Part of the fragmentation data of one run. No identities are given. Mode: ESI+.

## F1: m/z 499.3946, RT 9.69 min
[131.0905,67]
[133.1056,71]
[137.0097,66]
[149.1332,76]
[167.8748,76]
[173.1308,84]
[177.0976,89]
[197.0775,88]
[206.1238,97]
[233.2031,55]
[242.0864,55]
[243.1577,59]
[255.1715,55]
[274.1877,68]
[276.1860,62]
[323.1989,55]
[331.1016,77]
[341.2151,58]
[342.7701,63]
[354.1505,56]
[357.1721,76]
[391.3510,51]
[396.8323,58]
[443.3429,63]
[466.0140,56]
[488.2134,76]
[494.9522,66]
[499.3948,999]

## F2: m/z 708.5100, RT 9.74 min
[202.1158,113]
[225.1357,130]
[255.1177,134]
[322.2313,132]
[325.1964,130]
[365.2990,118]
[366.1962,124]
[367.1668,113]
[407.2151,116]
[479.3343,130]
[495.2631,454]
[495.3506,115]
[496.2699,350]
[515.2432,115]
[550.2184,142]
[551.3255,567]
[552.3256,326]
[607.3912,626]
[607.8034,130]
[608.3976,363]
[609.3950,182]
[662.4594,124]
[663.4507,999]
[664.4571,389]
[665.4724,300]
[687.4718,130]
[688.4603,115]
[705.5407,115]

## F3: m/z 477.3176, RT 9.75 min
[115.0750,133]
[143.1333,118]
[145.0613,112]
[153.0547,457]
[161.1064,95]
[168.0630,111]
[169.9624,91]
[171.0682,98]
[184.8889,91]
[192.9637,100]
[208.1361,126]
[226.1898,91]
[235.0519,100]
[244.1943,104]
[249.1364,104]
[251.0855,116]
[253.0745,91]
[271.0468,111]
[305.1746,93]
[363.0759,100]
[365.1910,402]
[385.3343,93]
[393.7261,97]
[417.3123,116]
[432.1348,147]
[475.2991,156]
[475.3554,97]
[477.3174,999]

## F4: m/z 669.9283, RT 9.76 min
[87.0456,640]
[115.0793,187]
[117.0934,202]
[133.1057,175]
[199.8304,193]
[200.1221,253]
[203.1289,425]
[203.1656,190]
[229.1393,594]
[233.1681,262]
[280.1558,260]
[285.1006,217]
[298.1556,175]
[322.1635,202]
[339.2024,190]
[342.7801,202]
[390.1960,190]
[397.2167,305]
[421.2373,226]
[429.2141,178]
[463.3002,211]
[568.4211,368]
[589.3415,196]
[614.5087,214]
[623.5199,181]
[666.4202,223]
[668.0634,268]
[669.9283,999]

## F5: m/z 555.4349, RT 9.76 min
[131.0815,150]
[134.1029,132]
[163.1110,203]
[179.1035,223]
[181.1198,235]
[190.1254,255]
[203.1419,130]
[206.1167,162]
[207.0630,225]
[207.1151,146]
[208.1334,217]
[216.0984,168]
[218.1174,142]
[234.1136,582]
[235.1187,249]
[236.1273,995]
[237.1279,186]
[252.1239,351]
[254.0931,134]
[254.1401,999]
[255.1476,195]
[334.1245,176]
[386.2321,434]
[389.2894,130]
[446.2524,703]
[447.2531,138]
[498.3604,154]
[553.3973,221]

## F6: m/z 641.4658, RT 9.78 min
[58.0486,135]
[83.0523,127]
[85.1046,135]
[171.0165,141]
[188.1418,137]
[207.1350,176]
[216.1396,215]
[217.1230,170]
[234.1504,244]
[235.1370,242]
[244.1301,201]
[262.1459,213]
[262.1708,135]
[273.1310,137]
[278.1410,256]
[280.1549,999]
[298.1680,254]
[299.1639,182]
[302.2142,131]
[340.1762,289]
[410.2779,160]
[467.2949,141]
[474.2823,170]
[477.3170,649]
[478.3188,258]
[584.3896,280]
[586.4177,141]
[639.4323,215]

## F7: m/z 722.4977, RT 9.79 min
[135.8885,30]
[184.0755,73]
[259.1408,36]
[261.1800,34]
[324.1624,34]
[341.1940,34]
[352.8023,36]
[361.2124,81]
[387.2292,30]
[479.3303,34]
[495.2666,105]
[496.2705,57]
[496.3520,32]
[535.2294,31]
[551.3291,164]
[551.3859,35]
[552.3310,124]
[560.3682,39]
[607.4000,151]
[608.3939,91]
[663.4565,109]
[664.4545,109]
[665.4559,53]
[681.1063,35]
[684.8102,31]
[685.4349,999]
[686.4375,188]
[703.4525,61]

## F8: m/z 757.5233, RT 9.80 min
[86.0979,142]
[115.0711,160]
[117.0952,149]
[121.0995,144]
[128.1264,144]
[138.1012,164]
[157.1007,238]
[175.1348,238]
[184.0749,999]
[215.1464,293]
[233.1780,220]
[244.1575,142]
[273.1973,258]
[293.2240,133]
[344.7873,140]
[360.2567,138]
[391.3680,171]
[393.2303,166]
[430.7280,149]
[447.3160,135]
[560.3922,166]
[573.4781,175]
[599.4948,142]
[665.4678,158]
[675.9442,144]
[697.4733,193]
[755.5341,229]
[757.5240,213]

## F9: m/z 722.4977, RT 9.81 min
[105.0695,32]
[184.0716,56]
[190.8975,30]
[268.9636,37]
[361.2083,45]
[413.2661,48]
[415.3555,32]
[421.2313,52]
[436.2906,31]
[495.2708,124]
[495.3961,48]
[497.2650,32]
[551.3265,156]
[551.4609,30]
[551.4950,34]
[552.3268,57]
[560.3950,75]
[563.3439,31]
[577.5346,31]
[607.3903,150]
[608.3937,44]
[660.4264,33]
[663.4578,214]
[664.4636,49]
[665.4517,41]
[685.4350,999]
[685.5214,51]
[686.4377,161]

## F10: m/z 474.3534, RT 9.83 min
[125.0614,509]
[127.0774,112]
[137.0795,137]
[140.9583,99]
[153.0544,815]
[154.0649,120]
[155.0728,207]
[167.0696,116]
[169.0882,99]
[171.0656,348]
[173.0838,108]
[216.0983,101]
[232.0934,120]
[242.8727,112]
[249.0892,118]
[250.1007,118]
[305.1709,104]
[307.1082,125]
[362.2319,260]
[363.2355,175]
[365.1896,234]
[367.2009,122]
[417.2965,135]
[417.3416,114]
[439.3172,101]
[471.3185,215]
[472.3399,106]
[474.3522,999]

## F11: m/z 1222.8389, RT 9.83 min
[184.0747,22]
[237.1324,29]
[363.1477,28]
[388.7560,23]
[403.2852,22]
[413.2663,25]
[500.7314,22]
[549.1415,28]
[555.4218,41]
[557.8541,26]
[558.3699,109]
[559.3780,22]
[560.3908,999]
[561.3951,354]
[561.4775,55]
[561.6212,29]
[562.0358,25]
[562.3994,66]
[562.4695,44]
[563.3655,28]
[563.4092,35]
[664.4632,25]
[721.4126,24]
[777.4930,22]
[833.1344,34]
[836.5346,23]
[856.4587,25]
[1056.9310,23]

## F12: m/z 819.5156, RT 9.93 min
[89.0610,134]
[104.1112,94]
[109.1009,79]
[118.9151,81]
[124.9976,73]
[145.0997,89]
[149.1358,80]
[166.0590,80]
[175.1351,90]
[177.9878,79]
[184.0738,999]
[229.1504,70]
[263.0689,84]
[290.9675,78]
[385.2760,92]
[411.3899,76]
[413.2664,223]
[418.2401,97]
[425.2751,90]
[427.3164,75]
[429.2409,213]
[429.3297,83]
[430.2401,130]
[431.3173,74]
[431.3521,83]
[434.3446,81]
[620.4417,78]
[632.7120,99]

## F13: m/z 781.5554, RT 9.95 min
[87.0444,78]
[116.1028,77]
[117.0902,94]
[184.0752,211]
[301.1404,123]
[357.7994,76]
[375.1664,89]
[389.3355,76]
[391.2792,676]
[392.2831,201]
[393.2966,377]
[394.3043,112]
[412.2159,83]
[413.2652,999]
[414.2651,214]
[415.2684,111]
[552.3318,95]
[599.4921,111]
[599.6188,76]
[601.5040,77]
[607.3813,126]
[608.3875,77]
[614.4437,83]
[663.4733,75]
[685.5258,85]
[700.0028,75]
[723.4928,124]
[777.5794,88]

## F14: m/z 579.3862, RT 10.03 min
[85.0918,104]
[173.1574,108]
[181.0829,104]
[184.8851,137]
[189.1148,118]
[193.0865,116]
[204.1276,181]
[214.0813,167]
[225.1451,114]
[231.1954,126]
[242.2881,220]
[243.0839,120]
[252.9604,116]
[263.0143,104]
[270.9916,108]
[299.1867,124]
[319.1491,163]
[361.3212,106]
[411.2008,110]
[413.2644,143]
[465.2416,120]
[467.2569,298]
[477.3911,116]
[520.9678,124]
[521.1765,110]
[577.3748,202]
[577.5102,114]
[579.3885,999]

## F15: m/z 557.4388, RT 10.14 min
[96.9245,37]
[107.9684,44]
[111.1014,40]
[137.1312,35]
[162.9973,36]
[190.8989,38]
[226.9566,36]
[231.0991,33]
[235.1174,38]
[241.0678,37]
[260.9460,37]
[263.1212,32]
[307.0956,36]
[341.3010,40]
[344.7876,34]
[355.0691,34]
[386.2024,38]
[397.3489,34]
[447.4560,48]
[490.1103,41]
[492.0661,34]
[511.3268,34]
[513.0228,32]
[515.3238,48]
[554.5560,32]
[555.3565,45]
[555.4363,65]
[557.4402,999]

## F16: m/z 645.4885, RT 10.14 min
[80.9518,134]
[117.0886,141]
[156.9906,139]
[184.8858,158]
[187.0351,127]
[263.1341,151]
[279.1152,134]
[288.1203,127]
[312.9863,139]
[317.1251,124]
[321.1521,134]
[341.3010,165]
[351.1730,139]
[358.2601,249]
[377.2735,141]
[385.2381,129]
[403.2071,131]
[421.1575,155]
[450.3326,210]
[483.1598,143]
[489.2569,134]
[527.3995,172]
[538.4496,131]
[562.4456,160]
[586.4115,146]
[587.7168,139]
[625.5340,127]
[645.4897,999]

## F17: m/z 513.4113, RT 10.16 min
[111.0803,25]
[124.0905,23]
[127.0777,26]
[139.1145,26]
[151.9040,26]
[228.2789,22]
[277.1389,24]
[281.1176,24]
[312.9858,30]
[320.1905,40]
[336.7910,27]
[341.8405,24]
[346.8646,22]
[348.2469,23]
[354.8101,41]
[355.1472,26]
[391.2733,32]
[401.3127,28]
[409.7873,29]
[413.7807,29]
[431.1032,22]
[431.4128,22]
[436.9341,22]
[448.2336,28]
[475.3390,23]
[479.8396,27]
[510.3869,26]
[513.4114,999]

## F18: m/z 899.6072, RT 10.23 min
[87.0432,69]
[115.0416,68]
[184.0759,60]
[218.9435,71]
[219.1774,215]
[220.1757,55]
[255.1573,69]
[300.8683,60]
[322.0263,68]
[329.2760,56]
[370.9305,78]
[429.1714,58]
[440.5167,57]
[463.2362,66]
[472.3336,58]
[505.3090,61]
[578.3776,53]
[615.5970,61]
[641.5665,58]
[685.4401,63]
[735.2043,56]
[759.5498,53]
[813.5018,57]
[820.7240,62]
[837.6328,55]
[879.5740,58]
[880.5707,70]
[899.6072,999]

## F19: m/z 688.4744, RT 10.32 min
[121.1057,55]
[187.0751,66]
[190.9095,53]
[205.0836,46]
[234.1500,51]
[246.1770,43]
[251.0878,152]
[263.1427,42]
[270.1082,42]
[291.1391,46]
[306.1232,48]
[308.1509,103]
[314.1361,40]
[325.1577,51]
[367.1825,42]
[516.3297,48]
[574.3222,80]
[576.3401,67]
[610.4744,55]
[626.4370,40]
[627.4407,45]
[628.4487,48]
[629.4606,105]
[631.4174,70]
[685.4329,386]
[686.4469,288]
[686.5278,53]
[688.4749,999]

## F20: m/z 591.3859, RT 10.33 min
[89.9504,178]
[165.0538,230]
[167.0568,160]
[177.0914,245]
[177.1188,141]
[178.0740,182]
[178.0935,212]
[193.1159,147]
[194.0531,212]
[211.0602,262]
[307.1187,139]
[310.1395,202]
[310.3141,496]
[327.3369,167]
[402.2082,154]
[405.2038,141]
[419.2343,370]
[420.2396,163]
[445.3123,139]
[474.2938,147]
[479.2592,689]
[506.4219,156]
[531.3655,284]
[532.3657,165]
[533.3640,230]
[573.4080,143]
[588.4197,199]
[591.3842,999]

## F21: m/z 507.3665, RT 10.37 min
[107.9705,109]
[120.0781,168]
[135.1252,134]
[174.0405,125]
[183.0676,114]
[191.1793,130]
[215.1536,143]
[229.2114,143]
[267.1220,121]
[279.1121,125]
[287.1597,121]
[305.1030,127]
[315.0579,130]
[316.1950,121]
[338.1174,132]
[368.2128,123]
[369.1518,114]
[375.2649,114]
[387.3286,118]
[394.2289,139]
[395.2463,130]
[396.2393,157]
[396.2682,123]
[405.4258,116]
[445.2809,125]
[504.2813,159]
[505.3489,419]
[507.3614,999]

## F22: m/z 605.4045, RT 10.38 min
[80.9518,148]
[90.9774,221]
[105.0696,155]
[109.0660,141]
[152.9695,141]
[179.0725,276]
[181.0914,158]
[210.9955,146]
[225.0755,436]
[227.0916,189]
[235.1664,181]
[243.1248,151]
[252.2092,151]
[279.2018,181]
[327.1255,141]
[337.1641,155]
[352.0530,144]
[358.1363,148]
[372.1637,151]
[390.1977,148]
[435.2581,141]
[437.2155,278]
[488.2597,148]
[493.2778,295]
[547.4014,177]
[602.4381,478]
[603.4071,832]
[605.3992,999]

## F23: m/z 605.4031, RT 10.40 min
[162.0646,125]
[176.0866,98]
[207.0672,137]
[221.1693,117]
[224.8383,107]
[225.0773,561]
[226.0777,113]
[228.0960,99]
[251.0800,98]
[283.1506,101]
[308.1505,98]
[371.1593,110]
[393.1675,98]
[433.2572,130]
[434.2629,105]
[441.0163,105]
[490.3141,262]
[491.3214,198]
[493.2758,207]
[494.2756,120]
[495.2842,104]
[545.3784,162]
[546.3856,116]
[547.3815,113]
[602.4404,451]
[602.5215,221]
[603.4408,516]
[605.4011,999]

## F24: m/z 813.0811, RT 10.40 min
[87.0477,343]
[117.0919,562]
[124.9980,285]
[135.0003,281]
[157.1052,303]
[175.1336,495]
[184.0755,999]
[186.1258,812]
[200.1206,388]
[206.1380,531]
[215.1437,518]
[233.1744,518]
[244.1693,535]
[291.2268,285]
[302.2241,379]
[306.8308,277]
[380.1620,299]
[456.7206,281]
[476.8292,334]
[507.3787,352]
[513.9912,277]
[532.2633,375]
[559.3974,308]
[619.5491,281]
[628.5305,513]
[708.9176,281]
[757.5787,357]
[810.5949,562]

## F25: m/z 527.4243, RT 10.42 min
[89.0606,107]
[133.0618,85]
[135.1173,89]
[143.0164,67]
[150.0665,73]
[153.0889,67]
[159.1214,76]
[176.0723,109]
[190.9023,134]
[200.9075,92]
[214.0164,73]
[249.1106,77]
[270.3135,69]
[284.3250,98]
[289.2026,82]
[299.2404,90]
[319.0128,73]
[327.2167,72]
[352.2374,69]
[359.1540,77]
[400.2006,71]
[408.3059,67]
[441.2809,72]
[447.3313,88]
[482.1917,68]
[501.3311,98]
[518.5092,71]
[527.4263,999]

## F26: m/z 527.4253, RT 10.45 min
[107.9637,92]
[118.9734,84]
[157.0845,74]
[173.1333,60]
[174.0474,74]
[184.8913,84]
[205.1023,81]
[206.8883,62]
[207.1629,71]
[208.0221,74]
[217.0781,74]
[235.1132,70]
[240.8537,85]
[265.1650,63]
[279.1105,74]
[284.8586,62]
[383.2568,65]
[414.1434,100]
[457.1094,76]
[461.9417,78]
[469.3281,63]
[484.9944,82]
[486.3875,102]
[498.1633,85]
[524.3074,69]
[525.3583,129]
[525.4197,133]
[527.4262,999]

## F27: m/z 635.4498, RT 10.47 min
[107.9698,91]
[191.0390,104]
[237.0661,115]
[310.9465,93]
[339.2476,93]
[342.7753,114]
[375.0529,89]
[378.2395,99]
[391.1544,115]
[394.7419,96]
[409.1915,107]
[421.2592,88]
[429.2981,162]
[465.3725,93]
[482.5273,106]
[483.3672,93]
[491.3433,88]
[505.2989,94]
[521.3076,96]
[522.3047,119]
[523.3221,211]
[524.3044,91]
[603.9816,93]
[612.6252,94]
[622.5894,102]
[632.4907,114]
[633.4336,664]
[635.4456,999]

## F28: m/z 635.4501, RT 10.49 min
[90.0640,120]
[90.9756,145]
[107.9706,108]
[145.0094,110]
[146.9813,106]
[165.0980,141]
[178.0867,118]
[197.0731,124]
[215.1683,108]
[221.0840,106]
[240.2726,116]
[282.3130,118]
[283.3493,122]
[285.1289,124]
[301.1233,126]
[331.1867,139]
[333.2773,151]
[343.1366,116]
[391.3297,106]
[401.0591,120]
[409.1911,187]
[434.3176,110]
[472.3592,122]
[515.3992,131]
[523.3267,249]
[628.6413,126]
[633.4411,680]
[635.4507,999]

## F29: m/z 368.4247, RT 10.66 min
[100.0769,78]
[107.0881,84]
[159.1146,64]
[162.0568,56]
[169.9187,67]
[171.0036,70]
[183.1871,45]
[184.0752,78]
[184.9609,50]
[203.1944,54]
[207.1779,39]
[216.0433,49]
[283.9008,50]
[324.3214,155]
[325.1969,56]
[325.3383,60]
[330.1663,33]
[350.3311,62]
[368.4251,999]

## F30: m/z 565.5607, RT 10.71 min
[135.0021,133]
[166.0973,129]
[174.0580,161]
[181.9529,176]
[186.1247,112]
[226.0164,100]
[249.1363,110]
[251.1295,116]
[281.2971,208]
[282.2783,999]
[283.2761,151]
[299.3083,441]
[309.1600,106]
[310.3096,715]
[310.9417,123]
[311.3171,190]
[311.3554,114]
[313.1539,104]
[327.3331,233]
[328.3327,110]
[331.2101,102]
[364.3154,104]
[419.3461,114]
[434.9823,106]
[452.3072,153]
[485.1130,106]
[509.3374,116]
[563.3292,172]

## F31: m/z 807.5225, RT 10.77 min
[83.0904,125]
[121.1017,159]
[130.0983,116]
[131.0364,127]
[203.1279,125]
[207.2554,121]
[213.1113,123]
[216.9209,159]
[221.1396,145]
[229.1479,118]
[242.8394,123]
[243.2919,127]
[258.8979,118]
[285.8168,118]
[299.3006,150]
[307.2557,132]
[311.1169,132]
[312.9370,121]
[359.2087,148]
[447.9563,161]
[470.3470,118]
[481.2956,127]
[490.2993,139]
[567.4042,121]
[591.4863,170]
[696.3870,123]
[805.5071,367]
[807.5272,999]

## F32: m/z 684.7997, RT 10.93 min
[81.0338,758]
[133.0783,724]
[162.0819,659]
[186.1304,637]
[203.1247,702]
[206.1375,812]
[220.0114,626]
[227.1237,648]
[229.0722,736]
[229.1444,648]
[254.1852,988]
[261.1701,724]
[265.1558,680]
[267.1697,999]
[297.1887,659]
[319.9910,768]
[320.0692,637]
[361.2339,648]
[426.2708,659]
[427.3344,659]
[447.3623,746]
[452.7856,692]
[487.3184,626]
[501.8403,659]
[510.4043,801]
[570.3615,889]
[570.9408,648]
[648.5354,680]

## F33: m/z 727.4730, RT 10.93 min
[133.0875,197]
[135.0138,147]
[155.1872,113]
[159.1445,167]
[171.1047,117]
[180.8929,113]
[186.1466,183]
[190.9093,115]
[203.1275,203]
[208.8864,111]
[215.1489,123]
[231.1619,135]
[290.9947,119]
[319.7599,109]
[355.1281,127]
[391.0527,117]
[441.3617,161]
[445.3572,109]
[480.8455,121]
[550.3960,117]
[560.7320,109]
[577.0177,127]
[662.5161,151]
[685.4338,999]
[686.4393,261]
[724.4944,121]
[725.4128,155]
[725.4898,123]

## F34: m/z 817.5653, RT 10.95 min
[171.1048,127]
[184.0733,218]
[193.0053,119]
[200.1314,109]
[219.0277,127]
[221.0062,141]
[229.1348,137]
[259.9764,109]
[266.1732,127]
[273.6978,129]
[283.1172,196]
[322.7921,121]
[342.2887,123]
[369.8957,135]
[381.2988,125]
[443.2724,113]
[447.1606,115]
[488.8644,117]
[569.3636,143]
[629.0175,119]
[691.6359,121]
[751.5468,119]
[814.5341,999]
[815.0308,444]
[815.1174,133]
[815.5351,488]
[816.0373,206]
[817.5593,484]

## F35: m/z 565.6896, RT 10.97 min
[97.1277,142]
[107.9939,109]
[125.1252,136]
[133.1098,162]
[142.9675,123]
[164.9625,148]
[184.9397,133]
[205.0966,123]
[213.1054,109]
[213.8083,131]
[234.0905,117]
[281.3528,307]
[281.9430,121]
[282.3406,928]
[283.3430,410]
[299.3697,320]
[300.3723,162]
[310.3790,999]
[311.3811,508]
[314.2549,115]
[319.2509,119]
[323.1882,125]
[328.4054,111]
[419.3860,121]
[423.3772,123]
[504.3097,113]
[562.6459,168]
[565.6835,150]

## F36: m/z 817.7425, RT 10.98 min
[80.9676,208]
[143.0483,162]
[157.1593,181]
[184.1125,224]
[206.1828,162]
[215.2118,157]
[223.1435,181]
[293.2332,285]
[308.2713,157]
[362.2388,241]
[390.0308,171]
[392.3743,179]
[429.1441,162]
[452.3777,256]
[524.4592,212]
[588.6676,174]
[617.5460,154]
[649.5999,241]
[744.6806,154]
[756.7038,261]
[792.2080,157]
[814.5275,176]
[814.7083,622]
[815.2173,379]
[815.7258,456]
[815.7914,249]
[816.2325,338]
[817.7397,999]

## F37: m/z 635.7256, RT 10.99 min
[117.1396,48]
[133.0517,52]
[134.0765,52]
[171.1744,58]
[206.9879,44]
[209.0354,58]
[217.0215,43]
[246.1976,43]
[301.1916,48]
[322.6654,47]
[357.2951,51]
[447.4259,44]
[465.4558,52]
[467.4688,53]
[482.7300,69]
[483.7473,93]
[510.8044,57]
[519.6214,47]
[521.5377,200]
[522.5360,59]
[523.5538,120]
[524.5522,48]
[569.4860,49]
[577.6235,52]
[633.5644,44]
[633.7097,568]
[633.8282,49]
[635.7249,999]

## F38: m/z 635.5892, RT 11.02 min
[87.0639,44]
[96.9477,37]
[124.1155,45]
[153.0864,35]
[226.1055,38]
[228.1729,47]
[241.1297,37]
[242.1310,44]
[263.1303,38]
[296.2544,37]
[316.1224,46]
[352.8911,40]
[393.2758,37]
[409.2639,58]
[411.2830,54]
[464.6509,42]
[467.3705,58]
[482.6799,51]
[521.4327,99]
[522.4307,53]
[523.4374,144]
[524.4376,62]
[551.1337,40]
[595.1268,39]
[632.5513,47]
[632.6320,37]
[633.5784,343]
[635.5883,999]

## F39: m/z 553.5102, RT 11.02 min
[65.9552,56]
[197.1242,61]
[206.9367,51]
[228.1248,51]
[242.0630,64]
[255.1774,65]
[267.2061,68]
[277.3025,64]
[283.2367,51]
[300.2715,67]
[307.2742,64]
[312.2446,141]
[313.2493,999]
[314.2535,266]
[315.2552,125]
[316.2356,77]
[337.2885,61]
[347.2298,64]
[357.2162,56]
[372.3406,59]
[424.5034,58]
[429.7708,69]
[451.4019,53]
[509.4936,63]
[550.7528,222]
[551.5332,64]
[551.7512,286]
[553.5116,285]

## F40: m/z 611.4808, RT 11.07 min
[96.9548,140]
[147.0483,135]
[151.1092,133]
[168.9353,129]
[172.0450,138]
[185.0110,138]
[216.9669,133]
[223.1036,163]
[235.2403,158]
[241.1188,135]
[281.3539,200]
[282.3401,195]
[283.3199,269]
[293.2385,131]
[299.3737,168]
[310.3745,390]
[313.2473,999]
[327.4044,198]
[341.1748,131]
[384.2861,122]
[435.6734,175]
[486.8348,129]
[553.5053,469]
[554.5139,149]
[565.6978,165]
[590.8478,138]
[608.6546,165]
[609.6484,400]

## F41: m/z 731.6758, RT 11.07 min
[99.1062,139]
[107.9933,132]
[145.1165,134]
[184.1125,999]
[185.1076,128]
[215.2061,197]
[216.9698,197]
[239.1424,132]
[257.1553,141]
[279.1461,134]
[313.2516,141]
[321.2735,168]
[334.6989,153]
[359.8390,132]
[365.2217,132]
[379.1938,130]
[429.3640,155]
[451.3397,145]
[506.3894,176]
[553.5098,269]
[554.5161,132]
[575.5758,130]
[674.5931,134]
[687.5945,155]
[728.6547,245]
[729.2948,143]
[729.6718,243]
[731.6805,623]

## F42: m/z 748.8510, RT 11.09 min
[91.0151,151]
[159.2031,137]
[184.1490,135]
[185.1567,149]
[211.1497,146]
[217.0155,266]
[228.1870,236]
[246.1988,137]
[294.3246,137]
[313.3183,146]
[417.4157,146]
[419.1733,153]
[421.4088,142]
[553.6267,166]
[554.6393,144]
[578.7963,137]
[579.2652,158]
[636.6780,191]
[666.8054,144]
[688.8068,338]
[688.9196,146]
[690.2562,140]
[711.8557,137]
[712.7153,153]
[737.1039,160]
[745.3910,149]
[745.8854,185]
[748.8572,999]

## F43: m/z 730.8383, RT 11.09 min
[87.0833,93]
[165.1225,103]
[165.1583,103]
[167.1316,93]
[177.1928,89]
[184.1518,388]
[239.1958,89]
[297.2209,92]
[298.3531,113]
[353.3165,118]
[371.4049,93]
[401.2662,93]
[407.2426,86]
[421.4140,86]
[488.4751,108]
[504.3583,94]
[537.9239,93]
[539.6269,86]
[618.6574,121]
[661.7377,97]
[673.7769,99]
[674.7669,113]
[685.7620,92]
[686.7252,207]
[727.7768,244]
[728.8118,163]
[729.2974,94]
[730.8392,999]

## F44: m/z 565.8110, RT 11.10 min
[62.0908,608]
[97.1091,608]
[101.1032,608]
[121.0465,763]
[135.0605,454]
[140.1329,618]
[184.9682,527]
[193.1217,454]
[207.2556,472]
[243.2661,481]
[254.7771,563]
[259.1467,490]
[273.2250,463]
[277.2581,581]
[287.1107,445]
[305.0876,436]
[306.1408,581]
[311.8341,854]
[316.3303,518]
[329.0195,536]
[341.3260,527]
[361.3255,509]
[511.4515,590]
[529.2619,481]
[561.7040,590]
[563.6196,654]
[563.6719,445]
[565.8098,999]

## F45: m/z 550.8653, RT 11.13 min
[133.1453,196]
[159.0406,113]
[168.0021,99]
[176.0333,117]
[193.0781,103]
[206.0815,99]
[206.9814,155]
[217.0156,171]
[222.8678,105]
[227.0522,134]
[229.1477,115]
[263.3143,229]
[264.9732,101]
[296.0404,138]
[298.2339,113]
[313.3187,676]
[314.3226,165]
[321.0164,109]
[332.6623,150]
[333.1956,119]
[335.2675,105]
[373.3300,103]
[375.2302,161]
[385.3498,103]
[429.6771,136]
[547.6335,220]
[548.2537,117]
[550.8680,999]

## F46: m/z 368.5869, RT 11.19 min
[86.9254,870]
[108.0199,721]
[128.1625,999]
[135.1521,851]
[184.9693,833]
[188.1767,906]
[197.1761,870]
[242.2680,684]
[273.2696,759]
[281.2215,906]
[292.2541,592]
[366.7275,518]

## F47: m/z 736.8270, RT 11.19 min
[108.0199,103]
[183.2185,96]
[184.1554,999]
[185.1506,102]
[222.1843,106]
[239.1959,482]
[240.2029,130]
[244.2770,92]
[257.2188,105]
[265.2827,99]
[267.2391,97]
[280.2088,97]
[316.3407,92]
[359.3742,103]
[373.4365,92]
[383.2635,100]
[403.2724,119]
[415.4978,113]
[459.0062,103]
[497.0449,94]
[545.7466,94]
[593.9927,106]
[733.8114,216]
[733.8638,219]
[734.3309,105]
[734.8030,193]
[734.8541,109]
[736.8264,153]

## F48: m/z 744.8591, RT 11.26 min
[87.0841,69]
[157.1902,65]
[159.1883,67]
[206.9926,77]
[207.2269,67]
[231.2589,78]
[274.9986,93]
[303.0840,68]
[306.2630,132]
[312.1576,86]
[321.9748,68]
[342.9106,66]
[360.3704,66]
[371.3228,72]
[371.4070,68]
[537.7217,72]
[542.2727,66]
[545.2261,65]
[632.6677,89]
[632.6988,100]
[641.7904,64]
[688.0336,71]
[740.7261,68]
[741.9423,80]
[742.8456,140]
[743.1577,65]
[743.3015,70]
[744.8561,999]

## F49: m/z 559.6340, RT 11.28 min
[111.1037,115]
[121.1008,112]
[133.0193,108]
[137.0900,125]
[190.0826,108]
[199.0333,107]
[199.1539,93]
[200.9084,90]
[209.0341,105]
[222.9516,88]
[244.8990,88]
[254.2104,100]
[281.1167,85]
[283.0366,80]
[293.1560,128]
[323.3284,88]
[357.2068,108]
[371.0874,83]
[421.3307,97]
[424.9868,127]
[458.3895,82]
[479.3397,113]
[505.4490,132]
[513.5397,118]
[515.4303,145]
[516.4306,110]
[546.7499,95]
[559.6335,999]

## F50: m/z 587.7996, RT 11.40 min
[91.0183,130]
[150.1827,150]
[196.9532,128]
[205.1283,139]
[217.1895,137]
[243.2409,137]
[245.1642,108]
[249.1433,121]
[275.2848,128]
[301.1341,139]
[311.2722,121]
[320.0112,115]
[328.3089,137]
[357.2961,141]
[364.3701,123]
[371.3242,117]
[403.3674,123]
[409.3494,106]
[409.7859,108]
[421.3371,154]
[445.5212,108]
[451.2005,110]
[471.0918,132]
[473.3342,132]
[538.7628,121]
[584.6989,183]
[585.7313,185]
[587.8033,999]

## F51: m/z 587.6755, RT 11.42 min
[87.0746,104]
[90.9984,129]
[121.0161,129]
[141.0858,108]
[177.1256,123]
[181.1594,106]
[205.1728,112]
[216.9725,129]
[242.9019,125]
[247.1048,121]
[252.9643,100]
[302.2749,133]
[321.3027,114]
[328.8658,102]
[339.3236,100]
[345.3229,123]
[364.1253,112]
[383.0992,104]
[385.2574,102]
[386.2536,110]
[406.4333,96]
[413.2027,96]
[438.3716,125]
[499.4177,114]
[536.4628,153]
[578.3802,112]
[585.6674,102]
[587.6769,999]

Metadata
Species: Mus musculus
Mass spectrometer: maXis
Preparation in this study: Tissue and swab extracts in ethanol-water (9:1) or methanol-water (1:1) with sulfa drug internal standards; reverse phase C18 LC-MS, ESI positive, maXis impact HD QTOF.
Extract: ethanol-water (9:1)
Health: healthy
Genotype: germ free
Method: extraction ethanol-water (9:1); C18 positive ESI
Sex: female
Dataset: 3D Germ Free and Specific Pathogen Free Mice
